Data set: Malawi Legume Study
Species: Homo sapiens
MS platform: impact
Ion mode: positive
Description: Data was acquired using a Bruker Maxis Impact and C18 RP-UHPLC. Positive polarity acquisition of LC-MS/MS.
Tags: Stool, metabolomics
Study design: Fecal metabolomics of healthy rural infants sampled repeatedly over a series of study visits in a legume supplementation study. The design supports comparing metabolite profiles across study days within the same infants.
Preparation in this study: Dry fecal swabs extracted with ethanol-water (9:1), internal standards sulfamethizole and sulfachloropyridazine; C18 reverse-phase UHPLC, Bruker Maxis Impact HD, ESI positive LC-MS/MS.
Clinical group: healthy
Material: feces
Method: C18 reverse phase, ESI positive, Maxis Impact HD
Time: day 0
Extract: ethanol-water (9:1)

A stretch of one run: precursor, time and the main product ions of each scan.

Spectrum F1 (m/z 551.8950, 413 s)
550.3812 406
544.3224 390
543.3823 440
530.4863 406
514.0143 423
507.0810 372
476.2209 440
465.2357 999
429.1190 626
406.0142 406
331.8370 626
313.8832 457
294.1848 372
289.9975 576
267.1321 390
251.0119 474
215.1486 390
199.0201 474
195.0076 390
193.1246 474
176.1403 508
154.9599 491
139.0773 559
117.0901 999
101.0808 626
100.0814 711
99.9772 440
83.0616 390

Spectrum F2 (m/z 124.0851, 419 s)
124.0860 999
108.1490 82

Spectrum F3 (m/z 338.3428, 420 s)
338.3446 999
336.2001 116
325.0096 148
321.3087 142
321.2783 168
318.1492 155
317.1931 142
301.1119 135
281.3344 219
273.9026 181
268.2617 155
248.2444 155
232.0936 129
211.2044 148
184.1721 161
184.0742 232
170.1505 116
156.1421 290
137.1246 129
128.1382 168
125.0968 142
121.0989 219
111.1161 187
103.0725 161
93.0645 174
85.0997 193
81.0690 155

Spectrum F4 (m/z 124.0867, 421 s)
124.0872 999
84.9573 44

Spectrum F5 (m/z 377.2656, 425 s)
377.2629 999
375.2805 76
375.2347 52
367.9876 42
361.2002 57
351.1886 42
346.3323 57
340.0291 73
339.2354 83
334.8297 65
305.2128 42
260.0393 50
236.9618 47
234.9082 42
201.0326 50
186.9609 47
135.1210 50
129.0525 50
97.0304 107
80.9453 47

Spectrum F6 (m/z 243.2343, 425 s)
243.2326 690
125.0929 514
85.1007 999
81.0696 485
79.0546 235

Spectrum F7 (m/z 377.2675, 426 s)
377.2639 999
375.2526 54
362.3670 61
359.3062 42
352.9558 47
347.1855 47
339.2194 49
337.0908 42
322.2042 70
317.1082 49
287.1977 44
285.9093 61
265.2382 51
255.2374 51
255.1227 49
223.1720 68
149.0530 65
140.8442 44
139.0375 63
121.0974 63
99.0285 58
74.9286 70

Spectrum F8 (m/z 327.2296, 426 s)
327.2323 999
325.2615 59
310.3014 87
281.1245 62
248.1720 97
239.0821 53
236.0744 66
223.0630 56
221.2168 56
185.1343 81
169.1168 94
168.1432 81
161.0568 122
120.0539 66
97.0672 78

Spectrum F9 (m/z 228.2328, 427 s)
228.2342 999
209.1959 48
195.1317 82
193.1612 65
172.0893 82
168.9832 87
163.9834 56
149.0146 68
148.0853 96
100.1120 82
98.1059 45
90.9747 160
83.0887 73
80.9524 70

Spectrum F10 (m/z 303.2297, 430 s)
303.2326 999
301.1503 45
300.2836 51
299.1605 34
285.1067 51
269.2249 34
241.1929 53
227.8881 47
221.1526 36
214.1022 42
189.1252 57
178.1744 49
161.1247 55
145.0893 38
113.0633 59
95.0861 64
87.9776 36

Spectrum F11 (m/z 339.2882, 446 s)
339.2872 866
337.2762 86
337.1674 84
337.1045 999
337.0620 57
323.2880 92
321.3127 40
320.1875 59
317.9817 40
298.9729 50
294.2287 59
281.2462 65
263.2361 155
219.2216 101
185.1503 40
175.1271 43
165.1681 72
163.1508 56
161.1349 50
155.1291 40
154.1331 43
150.1302 59
147.1233 49
142.0803 59
121.1006 45
118.0704 59
111.1114 47
97.1004 47

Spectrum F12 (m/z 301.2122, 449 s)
301.2121 999
299.2557 7
277.2581 8
276.2613 44
275.2582 11
259.2548 20
258.2527 169
257.2484 15
241.2389 9
240.2418 52
239.2371 25
236.8664 6
222.2310 8
216.2066 7
207.1863 7
202.1879 7
145.1239 7
124.1182 14
110.1069 17
104.0834 7
103.0791 14
95.0917 9
87.1083 8
85.1002 8
84.0731 7
84.0506 7
83.0872 12
82.0737 8

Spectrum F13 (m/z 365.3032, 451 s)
365.3027 999
363.2919 262
363.2165 20
363.1761 15
348.3087 18
296.7780 16
277.1314 16
261.2260 35
169.0858 24
163.0726 22
155.0110 27
149.0773 21
93.0746 26

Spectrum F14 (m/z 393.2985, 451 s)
393.2982 999
391.2563 89
372.2375 92
372.2101 89
355.1928 83
351.2269 98
350.2179 98
349.1874 155
293.1826 118
239.2419 58
233.1895 66
230.1040 58
225.0403 98
222.1039 81
203.0244 153
193.0807 66
189.9986 72
177.0040 52
174.9955 55
173.0099 109
153.0877 92
147.9565 63
142.9817 75
137.0965 81
133.9779 81
128.9680 58
123.0861 63
116.9737 86

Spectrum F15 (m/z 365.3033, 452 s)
365.3026 999
363.2831 100
363.0866 35
347.2969 20
338.0208 18
328.0317 55
265.1754 20
233.1888 25
218.0748 23
151.0813 23
141.1278 26
90.0631 23

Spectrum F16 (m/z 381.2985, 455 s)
381.2993 999
379.3329 81
364.3123 69
359.1926 208
358.2160 72
357.1902 500
348.1982 81
340.1893 67
339.1806 175
339.1458 72
338.3383 227
338.1580 62
336.1649 67
268.3013 57
243.0654 69
239.1205 74
231.0411 69
227.0524 57
219.0325 93
214.0252 62
213.0428 127
205.1096 72
185.0074 93
170.9955 67
164.0211 60
154.9971 88
107.0880 67
89.0556 67

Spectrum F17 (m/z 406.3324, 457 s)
406.3287 999
375.1893 50
361.3369 69
360.3212 125
358.3215 66
349.2461 78
347.7875 85
339.2193 150
337.1580 78
335.9752 50
327.2210 81
309.0309 56
300.8095 56
289.1511 78
281.8269 75
264.9892 66
250.1836 91
250.0500 69
223.0942 100
178.0354 60
139.0402 63
117.0569 72
80.9467 81

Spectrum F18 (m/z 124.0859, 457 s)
124.0873 999
115.9660 32
84.0459 23

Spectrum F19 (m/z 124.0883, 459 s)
124.0880 999
91.0538 18
83.0621 22

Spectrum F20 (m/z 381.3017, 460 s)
381.2974 999
379.3343 140
379.1711 50
379.1213 68
365.3188 56
357.2030 70
346.7615 56
340.1856 68
339.1855 197
323.1237 79
320.9766 50
310.3134 52
283.1226 79
261.2586 52
259.0943 70
257.1410 68
211.0854 63
208.0717 52
205.0182 50
201.0203 50
199.0245 68
193.0052 54
189.0061 59
185.0124 52
181.0497 81
171.0263 79
153.0216 52
111.0811 59

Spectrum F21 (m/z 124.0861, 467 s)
124.0877 999
107.0590 31
83.0608 23

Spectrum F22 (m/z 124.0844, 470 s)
124.0870 999
117.9541 13
102.9537 13
83.0612 77

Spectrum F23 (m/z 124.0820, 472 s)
116.9699 999
115.9672 475
112.9436 649
107.0593 799

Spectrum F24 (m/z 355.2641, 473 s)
355.2660 999
353.3026 97
353.2649 69
349.3216 128
332.1741 83
331.3029 100
310.3206 73
309.2403 80
298.9936 69
296.1761 118
270.1615 90
252.1476 90
243.1427 80
227.1292 80
226.9478 76
211.1505 80
207.1330 104
204.0634 93
193.1206 104
190.9680 76
189.1328 86
170.0173 73
145.1020 90
133.1021 69
119.0848 69
99.0579 69
90.9722 69
83.0851 90

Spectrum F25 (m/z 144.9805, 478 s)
132.9670 54
131.9582 124
123.9660 89
121.9655 999
121.9383 67
84.0458 67

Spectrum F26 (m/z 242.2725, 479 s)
233.8986 999
211.0057 472
205.1462 527
184.8672 500
99.1198 832
85.0995 638

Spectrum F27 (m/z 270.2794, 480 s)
270.2766 999
252.2274 57
245.9373 72
230.1383 62
172.0854 57
97.1027 65

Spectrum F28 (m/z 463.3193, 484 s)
463.3228 999
461.3606 110
442.8560 41
423.2479 41
422.3513 42
395.2293 65
392.2706 53
382.2116 74
377.2239 37
370.2118 32
360.2091 32
329.2482 46
325.2961 50
324.1961 32
295.3172 35
294.3138 76
292.0479 39
271.1377 57
264.1347 37
243.0986 101
233.0546 46
209.0881 39
206.8912 34
191.0209 72
184.8871 46
182.0599 57
141.1633 37
134.9851 39

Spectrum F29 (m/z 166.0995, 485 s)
166.0969 793
149.0621 89
131.0528 89
125.9839 58
125.0842 126
124.0868 999
124.0416 71
120.0785 61
120.0601 77
84.0460 65
80.9474 160

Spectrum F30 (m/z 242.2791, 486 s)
197.9977 730
174.1373 692
107.9640 999
